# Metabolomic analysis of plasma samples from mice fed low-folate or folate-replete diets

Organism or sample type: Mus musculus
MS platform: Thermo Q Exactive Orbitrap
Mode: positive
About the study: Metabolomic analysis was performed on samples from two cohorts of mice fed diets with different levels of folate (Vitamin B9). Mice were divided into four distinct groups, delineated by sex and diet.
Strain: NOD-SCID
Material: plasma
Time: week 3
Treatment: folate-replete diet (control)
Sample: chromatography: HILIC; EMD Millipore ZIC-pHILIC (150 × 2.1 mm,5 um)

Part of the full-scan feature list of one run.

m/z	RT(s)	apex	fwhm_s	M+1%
956.803	459	2.1e5	11	-
960.801	459	1.8e5	13	-
113.035	459	1.1e5	8	-
988.816	460	5.0e5	7	-
963.690	460	3.0e5	12	-
182.072	460	3.0e5	9	-
988.591	460	2.6e5	15	-
958.355	460	2.4e5	13	-
107.632	460	2.1e5	21	-
260.058	460	1.4e5	12	-
155.071	460	1.4e5	11	-
226.045	461	7.7e5	17	-
118.065	461	7.5e5	14	-
137.060	461	4.4e5	15	-
860.622	461	2.5e5	11	-
223.108	461	1.9e5	15	-
90.066	461	1.6e5	11	-
251.054	461	1.5e5	25	-
895.149	461	1.4e5	15	-
194.113	461	1.2e5	11	-
732.553	461	1.1e5	6	-
871.826	463	8.0e5	27	-
969.363	463	6.5e5	36	-
893.720	463	5.8e5	9	-
91.054	463	5.4e5	13	-
121.065	463	5.0e5	14	-
95.049	463	4.1e5	13	-
219.134	463	3.9e5	15	-
972.032	463	2.8e5	8	-
107.620	463	2.8e5	34	-
107.608	463	2.4e5	36	-
962.132	463	2.3e5	13	-
212.109	463	2.2e5	11	-
107.645	463	2.0e5	13	-
962.467	463	1.6e5	14	-
872.427	463	1.6e5	14	-
107.842	463	1.6e5	20	-
107.817	463	1.6e5	15	-
86.951	463	1.5e5	14	-
87.511	463	1.4e5	13	-
